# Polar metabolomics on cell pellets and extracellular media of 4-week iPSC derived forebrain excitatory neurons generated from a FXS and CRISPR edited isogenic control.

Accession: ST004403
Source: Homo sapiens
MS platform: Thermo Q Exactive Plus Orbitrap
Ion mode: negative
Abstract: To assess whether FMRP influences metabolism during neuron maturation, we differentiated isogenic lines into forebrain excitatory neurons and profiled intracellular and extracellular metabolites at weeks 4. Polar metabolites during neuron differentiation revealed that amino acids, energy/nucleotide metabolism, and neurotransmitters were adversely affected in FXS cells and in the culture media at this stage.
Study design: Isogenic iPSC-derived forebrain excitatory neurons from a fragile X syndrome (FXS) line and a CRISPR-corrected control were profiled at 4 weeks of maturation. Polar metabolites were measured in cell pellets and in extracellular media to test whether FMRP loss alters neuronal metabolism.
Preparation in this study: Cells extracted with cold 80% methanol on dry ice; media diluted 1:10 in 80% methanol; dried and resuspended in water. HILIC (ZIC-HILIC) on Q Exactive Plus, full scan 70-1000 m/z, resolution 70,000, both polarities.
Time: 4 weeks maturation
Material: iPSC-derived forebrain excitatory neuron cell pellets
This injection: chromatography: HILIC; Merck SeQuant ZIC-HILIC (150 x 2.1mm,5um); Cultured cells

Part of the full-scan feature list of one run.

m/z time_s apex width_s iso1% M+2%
217.030 432 1.1e5 16 - -
174.012 432 1.1e5 14 - -
328.169 432 1.5e5 8 32 35
226.012 433 6.3e5 14 11 36
208.985 433 5.7e5 27 - -
215.032 433 3.5e5 12 - -
136.876 433 2.2e5 10 - -
262.996 433 1.8e5 7 - -
157.907 433 1.4e5 9 - -
170.832 433 1.1e5 7 - -
136.862 433 1.1e5 25 - -
329.153 433 1.1e5 7 10 43
110.975 433 1.0e5 10 - -
239.004 433 1.9e5 5 - -
244.023 433 9.0e4 6 - -
162.838 434 5.0e5 23 - -
165.040 434 5.0e5 22 - -
162.842 434 4.8e5 16 - -
164.839 434 4.4e5 16 - -
163.839 434 3.0e5 16 - -
209.934 434 2.9e5 10 - -
165.836 434 2.7e5 17 - -
155.910 434 1.9e5 9 - -
166.834 434 1.7e5 14 - -
260.998 434 1.3e5 7 - -
118.000 434 1.1e5 12 - -
112.922 434 9.0e4 12 - -
136.891 434 8.6e4 22 - -
336.899 435 3.0e5 8 21 13
311.912 435 1.7e5 10 - -
129.892 436 3.4e5 4 - -
293.055 436 2.1e5 7 6 -
286.047 436 1.9e5 3 - -
116.003 436 1.3e5 12 - -
211.931 436 1.1e5 12 - -
312.909 436 7.2e5 9 25 40
330.919 436 6.7e5 9 24 46
292.104 436 1.1e5 9 - -
258.921 437 5.0e5 9 - -
276.932 437 3.7e5 9 - -
377.086 437 3.3e5 12 19 31
371.009 437 1.6e5 7 11 -
252.942 437 1.6e5 7 - -
388.023 437 1.5e5 7 - -
257.925 437 1.3e5 8 - -
197.957 437 1.1e5 7 - -
268.902 437 9.9e4 13 - -
110.925 437 9.8e4 13 - -
117.055 437 8.5e4 42 - -
448.987 437 8.1e4 7 - -
389.020 438 2.1e5 9 16 6
406.903 438 1.7e5 11 - -
288.909 439 5.3e5 10 - -
198.954 439 5.3e5 10 - -
286.048 439 4.1e5 10 - -
246.057 439 3.9e5 13 14 34
362.027 439 2.8e5 10 - -
152.883 439 2.7e5 14 - -
146.866 439 2.6e5 12 - -
134.883 439 2.6e5 12 - -
287.912 439 1.9e5 10 - -
268.801 439 1.8e5 14 - -
233.924 439 1.8e5 11 - -
150.886 439 1.8e5 19 - -
329.923 439 1.7e5 9 - -
234.921 439 1.4e5 9 - -
311.042 439 1.3e5 9 - -
292.892 439 1.2e5 7 - -
108.901 439 1.2e5 12 - -
78.958 439 1.1e5 7 - -
275.935 439 1.0e5 6 - -
154.880 439 9.5e4 10 - -
418.113 439 1.3e5 7 10 43
144.869 440 2.3e5 13 - -
364.889 440 1.9e5 8 29 57
88.003 440 1.6e5 16 - -
270.798 440 1.6e5 12 - -
310.902 440 1.5e5 9 24 21
346.891 440 1.2e5 7 8 54
112.998 440 1.1e5 10 - -
210.842 440 1.1e5 13 - -
148.863 440 9.9e4 7 - -
370.869 440 9.7e4 6 13 11
310.046 440 8.9e4 7 - -
243.045 440 8.1e4 7 - -
441.001 440 1.4e5 10 29 -
266.804 440 9.7e4 17 - -
206.072 442 3.2e5 10 - -
119.034 442 2.9e5 22 - -
249.024 442 1.5e5 9 - -
247.040 442 8.1e4 13 - -
142.050 443 5.7e5 22 - -
105.018 443 2.5e5 17 - -
267.035 443 2.3e5 10 - -
158.081 443 1.6e5 40 - -
129.038 443 8.7e4 20 - -
160.841 445 5.2e5 25 - -
326.065 445 4.9e5 6 7 30
475.111 445 4.3e5 6 20 -
134.894 445 2.6e5 23 - -
192.066 445 2.0e5 19 - -
474.114 445 1.9e5 7 - -
169.051 445 1.8e5 12 - -
199.062 445 1.6e5 12 - -
142.040 445 1.4e5 14 - -
188.093 445 1.3e5 14 - -
102.018 445 1.2e5 22 - -
219.088 445 1.1e5 9 - -
294.111 445 9.2e4 4 - -
197.083 445 8.8e4 16 - -
172.070 445 8.6e4 9 - -
295.026 445 8.4e4 12 - -
132.867 446 3.4e5 33 - -
76.003 446 2.4e5 6 - -
160.062 446 1.8e5 12 - -
94.003 446 1.7e5 7 - -
155.035 446 1.7e5 10 - -
211.073 446 1.5e5 12 - -
162.078 446 1.3e5 10 - -
164.835 446 1.2e5 10 - -
200.057 446 1.2e5 19 - -
107.037 446 1.1e5 13 - -
343.004 446 1.1e5 10 - -
118.003 446 1.1e5 6 - -
79.029 446 1.1e5 7 - -
109.003 446 1.1e5 7 - -
135.019 446 9.7e4 20 - -
162.030 446 9.6e4 16 - -
126.030 446 9.5e4 27 - -
203.057 446 9.4e4 7 - -
149.054 446 8.9e4 13 - -
185.046 446 8.6e4 16 - -
370.141 446 4.7e5 12 - -
195.810 447 5.5e5 12 - -
169.833 447 3.1e5 25 - -
167.836 447 2.6e5 9 - -
159.030 447 1.3e5 9 - -
158.035 447 1.1e5 10 - -
181.063 447 8.4e4 12 - -
143.035 447 8.1e4 25 - -
241.027 449 1.1e5 7 - -
261.012 449 9.9e4 6 - -
203.053 450 5.6e5 7 - -
239.030 450 3.0e5 6 - -
257.819 450 1.5e5 4 - -
255.822 450 1.3e5 4 - -
243.046 451 1.5e5 6 - -
74.992 453 1.0e5 47 - -
172.957 455 3.8e5 13 - -
322.112 455 1.8e5 6 6 -
178.006 455 1.2e5 10 - -
176.071 455 1.0e5 70 - -
176.009 456 4.1e5 10 - -
158.042 456 2.4e5 14 - -
259.079 456 1.8e5 10 - -
254.015 456 1.4e5 11 - -
422.114 456 1.4e5 7 10 -
154.946 456 1.0e5 16 - -
281.073 456 2.6e5 9 7 -
369.994 456 1.1e5 10 - -
369.121 456 8.7e4 23 - -
215.032 458 5.2e5 10 - -
232.924 458 1.8e5 8 - -
217.030 458 1.7e5 10 - -
265.148 458 1.2e5 13 - -
394.115 458 8.2e4 9 15 -
400.132 459 5.6e5 7 11 -
118.045 459 4.9e5 6 - -
170.996 459 1.8e5 14 - -
307.120 459 1.6e5 10 - -
293.016 459 1.2e5 9 12 -
123.901 459 1.1e5 53 - -
519.178 459 1.1e5 6 27 17
175.072 459 9.1e4 9 - -
275.065 459 2.5e5 7 15 5
378.137 459 2.3e5 7 27 15
541.174 459 1.3e5 6 14 -
294.013 459 9.1e4 9 - -
308.116 460 6.1e5 10 - -
119.047 460 3.8e5 10 - -
281.025 460 2.4e5 10 - -
203.028 460 2.3e5 9 - -
300.002 460 1.8e5 10 7 -
322.095 460 1.6e5 6 - -
222.024 460 1.5e5 9 - -
144.001 460 1.4e5 24 - -
177.040 460 1.3e5 16 - -
239.140 460 1.2e5 64 - -
238.128 460 1.2e5 10 - -
193.065 460 1.1e5 9 - -
221.154 460 1.0e5 36 - -
122.063 462 2.7e5 10 - -
237.109 462 1.2e5 4 - -
158.030 462 1.1e5 13 - -
211.083 462 1.0e5 16 - -
412.088 462 8.5e4 6 - -
299.025 462 8.2e4 7 - -
318.013 462 8.0e4 9 - -
460.168 462 2.2e5 11 23 -
412.143 462 2.0e5 6 11 -
